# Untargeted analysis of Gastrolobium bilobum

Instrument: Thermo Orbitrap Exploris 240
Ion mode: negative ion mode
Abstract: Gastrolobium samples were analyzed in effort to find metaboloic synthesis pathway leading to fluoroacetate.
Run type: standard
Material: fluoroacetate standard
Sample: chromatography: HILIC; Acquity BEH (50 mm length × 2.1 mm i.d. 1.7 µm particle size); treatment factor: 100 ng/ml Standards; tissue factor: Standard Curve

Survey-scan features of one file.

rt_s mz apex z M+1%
209 79.0176 4.3e4 - -
209 237.9494 3.5e4 - -
209 227.0534 4.0e4 - -
209 229.0015 3.0e4 - -
209 224.9995 2.5e4 - -
209 210.9692 3.9e4 - -
209 333.8649 3.3e4 - -
209 235.9536 6.0e4 - -
209 182.9835 3.5e4 - -
209 218.9862 2.6e4 - -
210 191.8552 5.1e4 - -
210 162.8934 3.2e4 - -
210 217.1195 3.0e4 - -
210 238.8701 4.0e4 - -
210 286.9509 3.2e4 - -
210 273.8912 2.7e4 - -
210 223.9083 2.5e4 - -
210 188.8877 2.4e4 - -
210 57.9757 6.5e4 - -
210 200.9863 3.8e4 - -
210 187.8888 3.1e4 - -
210 227.0565 4.5e4 - -
210 175.9813 2.7e4 - -
210 135.9710 2.6e4 - -
210 144.9919 3.1e4 - -
210 469.9133 3.0e4 - -
210 185.8656 2.9e4 - -
210 82.0285 2.9e4 - -
210 147.9630 2.6e4 - -
210 228.9867 2.5e4 - -
210 68.9957 8.5e4 - -
210 164.8361 1.2e5 - -
210 163.9857 3.0e4 - -
210 158.8467 2.6e4 - -
211 189.8579 2.2e5 - -
211 313.8806 3.3e4 - -
211 210.9312 3.1e4 - -
211 101.9809 5.7e4 - -
211 144.9775 2.5e4 - -
211 112.0153 2.7e4 - -
211 170.8333 7.0e4 - -
211 350.9283 4.1e4 - -
211 122.0234 2.9e4 - -
211 203.0743 2.8e4 - -
211 134.0347 2.6e4 - -
211 396.8912 5.1e4 - -
211 325.9064 3.0e4 - -
211 172.8305 5.2e4 - -
211 175.9812 3.0e4 - -
211 340.8994 2.9e4 - -
212 168.8363 5.0e4 - -
212 96.9697 2.9e4 - -
212 84.9907 2.6e4 - -
212 98.9558 2.6e4 - -
212 148.9702 3.8e4 - -
212 68.9958 7.3e4 - -
212 174.9561 2.4e4 - -
212 170.9443 5.1e4 - -
212 231.9242 2.6e4 - -
213 317.1116 3.1e4 - -
213 163.9857 3.0e4 - -
213 217.1194 2.5e4 - -
213 121.9441 7.5e4 - -
213 121.0395 2.4e4 - -
213 197.8522 2.4e4 - -
214 325.9061 2.4e4 - -
214 282.9408 3.6e4 - -
214 272.9118 2.6e4 - -
214 128.9595 5.1e4 - -
214 112.0152 3.0e4 - -
214 273.8911 2.6e4 - -
214 320.8711 2.9e4 - -
214 114.9899 2.8e4 - -
214 386.8615 2.8e4 - -
214 242.1762 3.2e4 - -
215 91.0109 5.0e4 - -
215 157.9314 2.9e4 - -
215 118.0159 2.6e4 - -
215 63.9926 2.5e4 - -
215 145.0268 2.5e4 - -
215 234.8721 2.5e4 - -
216 134.0347 4.0e4 - -
216 384.9356 2.5e4 - -
216 114.9341 3.2e4 - -
216 330.8993 4.0e4 - -
216 374.1323 3.0e4 - -
216 188.8877 2.4e4 - -
216 146.9272 2.4e4 - -
216 187.8888 3.3e4 - -
216 267.8480 2.5e4 - -
217 217.1194 3.1e4 - -
217 335.8653 2.9e4 - -
217 357.8779 2.4e4 - -
217 118.0159 2.8e4 - -
217 360.8809 2.5e4 - -
217 317.1116 2.9e4 - -
217 110.9338 2.6e4 - -
217 96.0204 4.4e4 - -
217 197.8522 2.6e4 - -
217 162.9400 2.5e4 - -
